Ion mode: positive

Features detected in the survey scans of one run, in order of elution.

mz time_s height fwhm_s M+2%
662.186 302 3.5e1 3 -
189.093 302 3.4e1 2 -
209.153 302 3.2e1 4 -
565.154 302 2.8e1 6 -
642.193 302 7.4e1 3 -
594.276 302 6.9e1 7 -
638.182 302 5.2e1 3 -
577.288 302 2.5e1 3 -
661.174 303 8.7e1 3 -
331.079 303 5.2e1 3 -
851.251 303 2.1e1 4 -
589.190 303 4.8e1 4 -
131.086 304 2.1e1 2 -
186.956 305 2.9e1 11 -
509.127 305 9.4e1 3 -
599.135 305 3.4e1 4 -
127.039 306 2.2e1 4 -
177.056 307 4.5e1 3 -
442.230 307 3.1e1 3 -
470.270 307 2.1e1 3 -
351.070 307 8.4e1 5 -
787.205 308 6.2e1 5 -
551.174 308 5.0e1 3 -
793.194 310 4.6e1 5 -
141.958 310 3.7e1 3 -
655.184 312 7.3e1 5 -
601.172 312 5.7e1 4 -
607.164 312 3.6e1 4 -
141.960 312 2.6e1 3 -
477.290 313 3.9e1 3 -
186.957 313 2.3e1 4 -
209.153 314 6.2e1 2 -
801.239 314 5.7e1 4 -
357.139 314 4.3e1 3 -
796.296 314 2.5e1 3 -
351.070 314 5.0e1 4 -
355.097 314 4.2e1 3 -
743.230 314 2.9e1 3 -
357.128 315 3.6e1 4 -
191.142 315 2.1e1 4 -
401.157 315 4.6e1 8 -
891.177 316 5.4e1 3 -
186.956 316 2.3e1 8 -
1352.316 317 4.8e1 3 -
1530.302 318 6.6e1 3 -
469.042 318 6.1e1 7 -
1040.187 318 5.1e1 2 -
772.239 318 3.0e1 4 -
588.077 318 7.6e1 4 40
1499.363 318 4.2e1 4 -
1241.406 318 3.7e1 3 -
330.073 318 3.4e1 3 -
522.252 318 2.9e1 6 -
1533.317 318 2.7e1 3 -
1390.243 318 2.6e1 3 -
984.248 318 2.5e1 3 -
713.237 318 2.3e1 3 -
955.254 319 9.0e1 4 -
592.051 319 6.2e1 4 -
758.200 319 2.2e1 4 -
525.124 319 6.2e1 4 -
771.222 319 4.8e1 5 -
509.129 319 3.1e1 3 -
507.118 320 7.5e1 4 -
301.076 320 2.1e1 3 -
845.212 321 7.9e1 4 -
191.147 321 3.6e1 5 -
799.175 321 2.8e1 5 -
393.190 321 8.6e1 4 -
191.143 321 4.9e1 3 -
133.102 321 4.1e1 4 -
195.138 322 3.7e1 3 -
431.174 322 3.2e1 3 -
948.460 322 2.5e1 6 -
479.116 323 2.5e1 5 -
347.075 325 2.3e1 3 -
520.230 326 3.6e1 3 -
775.201 327 3.5e1 4 -
186.956 328 2.7e1 6 -
509.142 329 4.5e1 4 -
741.208 329 3.8e1 7 -
803.262 329 2.2e1 3 -
625.189 330 2.1e1 4 -
401.158 331 4.6e1 4 -
829.211 331 2.6e1 3 -
515.113 332 5.9e1 2 -
963.275 332 5.2e1 4 -
771.215 332 4.6e1 10 -
447.217 332 3.1e1 4 -
711.188 332 9.0e1 5 -
671.192 332 7.7e1 4 -
492.133 332 3.8e1 4 -
447.225 332 3.0e1 4 -
285.171 333 4.4e1 5 -
609.273 333 3.3e1 2 -
823.232 333 2.6e1 4 -
715.189 333 6.2e1 6 -
459.274 334 2.1e1 6 -
835.267 334 5.9e1 4 -
271.192 335 4.7e1 4 -
666.215 335 3.2e1 3 -
595.297 335 6.5e1 3 -
742.244 335 2.3e1 4 -
111.019 336 4.7e1 21 -
431.169 336 2.4e1 4 -
177.056 336 2.3e1 7 -
468.236 338 3.4e1 5 -
742.219 338 2.9e1 2 -
186.960 339 3.2e1 12 -
599.304 340 6.0e1 4 -
771.240 340 9.2e1 3 -
551.140 340 2.6e1 4 -
429.114 341 4.5e1 5 -
799.205 341 2.1e1 5 -
589.161 342 3.5e1 4 -
141.960 342 3.4e1 9 -
659.165 342 7.9e1 2 -
741.204 342 6.0e1 3 -
739.196 342 4.4e1 4 -
671.202 342 3.2e1 4 -
711.192 343 7.3e1 3 26
515.258 343 3.0e1 3 -
579.131 343 8.3e1 3 -
916.462 345 2.5e1 4 -
213.149 346 6.1e1 3 -
461.195 346 3.2e1 3 -
331.082 347 6.8e1 6 -
271.196 348 2.3e1 2 -
659.163 349 3.6e1 3 -
186.963 349 3.5e1 6 -
429.144 350 2.8e1 4 -
219.103 351 4.2e1 4 -
141.962 351 3.9e1 11 -
113.965 352 6.0e1 65 -
128.950 353 3.6e1 5 -
513.184 353 2.7e1 3 -
233.985 353 3.1e1 4 -
121.028 354 4.5e1 4 -
139.037 354 6.4e1 5 -
329.981 354 5.8e1 4 -
776.207 354 2.2e1 4 -
831.226 355 6.3e1 4 -
527.156 355 3.6e1 5 -
537.234 355 2.5e1 5 -
341.139 356 4.4e1 3 -
358.142 356 4.3e1 4 -
717.202 357 2.3e1 3 -
1048.239 358 3.6e1 6 -
801.227 358 2.9e1 4 -
745.197 358 5.3e1 4 -
687.193 358 4.8e1 5 -
128.952 359 4.7e1 80 -
513.189 359 8.0e1 5 -
1465.446 359 2.8e1 4 -
741.207 359 2.7e1 3 -
211.133 360 5.2e1 4 -
422.228 362 5.5e1 5 -
653.163 362 3.1e1 4 -
444.208 362 3.3e1 4 -
141.957 362 3.2e1 8 -
631.166 363 7.9e1 4 -
599.134 363 2.3e1 4 -
353.089 363 3.9e1 3 -
775.210 364 8.0e1 5 -
681.171 365 3.0e1 5 -
641.188 365 2.3e1 5 -
527.144 365 4.1e1 4 -
827.274 365 2.7e1 5 -
817.247 366 2.2e1 3 -
671.199 366 6.1e1 3 -
672.194 366 3.1e1 5 -
711.192 367 5.1e1 6 -
515.137 367 3.4e1 4 -
111.982 367 2.6e1 8 -
493.139 367 2.2e1 5 -
629.140 368 5.0e1 5 -
817.221 368 2.4e1 6 -
797.262 369 2.9e1 4 -
807.333 372 3.3e1 5 -
447.222 372 2.9e1 4 -
478.146 373 2.5e1 4 -
111.984 375 2.1e1 10 -
130.967 375 5.6e1 57 -
287.056 376 6.3e1 5 -
141.963 376 3.5e1 6 -
331.082 377 5.0e1 4 -
509.149 378 3.7e1 5 -
709.264 378 2.2e1 4 -
399.199 379 8.2e1 4 -
481.316 379 5.3e1 5 -
430.131 380 6.7e1 5 -
613.162 380 4.3e1 5 -
515.123 381 4.6e1 4 -
714.292 381 3.2e1 5 -
457.113 381 3.3e1 4 -
805.330 382 2.6e1 4 -
478.149 383 2.7e1 5 -
823.340 383 2.5e1 6 -
808.348 384 7.3e1 7 -
605.289 384 4.6e1 5 -
